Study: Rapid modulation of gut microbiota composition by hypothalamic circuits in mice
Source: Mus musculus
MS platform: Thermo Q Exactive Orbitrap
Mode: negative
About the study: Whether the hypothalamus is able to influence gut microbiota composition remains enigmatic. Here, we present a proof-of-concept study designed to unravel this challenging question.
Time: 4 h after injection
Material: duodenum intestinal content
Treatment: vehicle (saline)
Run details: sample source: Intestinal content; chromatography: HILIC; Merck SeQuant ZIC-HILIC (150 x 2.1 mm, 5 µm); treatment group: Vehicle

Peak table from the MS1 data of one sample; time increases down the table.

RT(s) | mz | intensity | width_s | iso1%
1718 | 297.2436 | 3.6e4 | 25 | -
1718 | 210.8433 | 3.4e4 | 32 | -
1718 | 144.9786 | 3.2e4 | 29 | -
1718 | 151.0623 | 2.8e4 | 67 | -
1721 | 66.0097 | 3.3e5 | 128 | -
1721 | 182.9977 | 2.7e5 | 109 | -
1721 | 159.8462 | 1.0e5 | 138 | -
1721 | 221.8428 | 7.0e4 | 86 | -
1721 | 204.9325 | 3.9e4 | 99 | -
1721 | 365.8318 | 3.7e4 | 48 | -
1721 | 173.0574 | 3.2e4 | 22 | -
1721 | 174.0418 | 2.9e4 | 48 | -
1724 | 144.9929 | 1.2e5 | 138 | -
1724 | 137.0004 | 5.1e4 | 86 | -
1724 | 132.0679 | 3.7e4 | 32 | -
1724 | 159.0319 | 3.3e4 | 13 | -
1724 | 147.0059 | 3.0e4 | 32 | -
1724 | 73.9707 | 2.7e4 | 67 | -
1727 | 146.9610 | 7.1e4 | 77 | -
1727 | 115.0413 | 4.6e4 | 102 | -
1727 | 163.9299 | 2.9e4 | 39 | -
1730 | 251.8386 | 2.9e4 | 35 | -
1734 | 182.9824 | 3.6e5 | 93 | -
1734 | 194.0829 | 3.9e4 | 58 | -
1734 | 160.9163 | 2.4e4 | 42 | -
1740 | 91.0015 | 8.6e5 | 67 | -
1740 | 161.0115 | 2.8e4 | 26 | -
1743 | 187.8531 | 4.1e4 | 22 | -
1743 | 178.9212 | 2.8e4 | 29 | -
1743 | 154.0157 | 2.7e4 | 51 | -
1746 | 188.8956 | 3.3e4 | 16 | -
1746 | 133.9965 | 2.5e4 | 29 | -
1750 | 161.8435 | 2.8e5 | 237 | -
1750 | 154.9294 | 5.1e4 | 141 | -
1750 | 258.9155 | 3.0e4 | 22 | -
1750 | 390.8536 | 2.9e4 | 42 | -
1750 | 162.0783 | 2.9e4 | 23 | -
1753 | 91.0279 | 2.3e5 | 58 | -
1753 | 514.2834 | 4.6e4 | 29 | -
1753 | 92.0351 | 3.3e4 | 22 | -
1753 | 157.0518 | 3.2e4 | 29 | -
1753 | 185.8961 | 2.3e4 | 19 | -
1756 | 255.0097 | 3.9e4 | 99 | -
1759 | 91.0144 | 8.2e4 | 51 | -
1759 | 262.9372 | 3.3e4 | 29 | -
1762 | 90.9806 | 1.8e5 | 29 | -
1762 | 137.0003 | 4.2e4 | 29 | -
1762 | 121.0420 | 3.6e4 | 67 | -
1762 | 146.0294 | 2.7e4 | 61 | -
1762 | 178.0268 | 2.3e4 | 45 | -
1766 | 69.0094 | 7.9e4 | 99 | -
1766 | 92.0106 | 4.9e4 | 35 | -
1766 | 280.8538 | 3.8e4 | 116 | -
1766 | 340.2037 | 3.7e4 | 42 | -
1766 | 112.0167 | 3.1e4 | 19 | -
1769 | 68.0142 | 2.4e4 | 61 | -
1769 | 182.9579 | 2.1e4 | 35 | -
1772 | 182.9813 | 3.0e5 | 99 | -
1772 | 199.8875 | 2.8e4 | 19 | -
1772 | 212.9799 | 2.6e4 | 26 | -
1772 | 144.9786 | 2.5e4 | 61 | -
1772 | 192.0678 | 2.3e4 | 42 | -
1775 | 336.8160 | 3.2e4 | 38 | -
1775 | 136.0357 | 3.2e4 | 74 | -
1775 | 289.0677 | 2.9e4 | 16 | -
1775 | 201.9978 | 2.9e4 | 29 | -
1775 | 122.9770 | 2.8e4 | 38 | -
1775 | 208.8456 | 2.2e4 | 26 | -
1778 | 68.9958 | 9.5e5 | 48 | -
1778 | 113.0006 | 9.8e4 | 61 | -
1778 | 61.9865 | 9.8e4 | 45 | -
1778 | 229.0097 | 9.7e4 | 151 | -
1778 | 325.2385 | 2.7e4 | 13 | -
1782 | 183.0052 | 1.1e5 | 64 | -
1782 | 251.8385 | 3.5e4 | 139 | -
1782 | 172.0989 | 2.5e4 | 32 | -
1782 | 124.0086 | 2.4e4 | 42 | -
1782 | 82.0301 | 2.4e4 | 35 | -
1785 | 156.0062 | 9.3e4 | 83 | -
1785 | 222.9030 | 3.6e4 | 22 | -
1785 | 142.9250 | 2.9e4 | 68 | -
1785 | 295.8200 | 2.8e4 | 42 | -
1788 | 193.0876 | 2.5e4 | 29 | -
1788 | 253.8266 | 2.3e4 | 16 | -
1791 | 229.0038 | 1.6e5 | 318 | -
1791 | 164.8919 | 2.6e4 | 29 | -
1791 | 281.2485 | 2.0e4 | 22 | -
1794 | 84.0096 | 1.1e5 | 51 | -
1794 | 182.9225 | 7.5e4 | 138 | -
1794 | 112.9917 | 6.6e4 | 23 | -
1794 | 137.0001 | 4.0e4 | 45 | -
1794 | 228.9006 | 3.7e4 | 64 | -
1794 | 127.0527 | 2.9e4 | 22 | -
1794 | 283.2642 | 2.6e4 | 35 | -
1794 | 160.9163 | 2.1e4 | 45 | -
1794 | 164.0115 | 1.8e4 | 16 | -
1798 | 91.0016 | 6.3e5 | 45 | -
1798 | 182.9977 | 2.9e5 | 74 | -
1801 | 182.9818 | 4.4e5 | 61 | -
1801 | 229.0131 | 6.4e4 | 87 | -
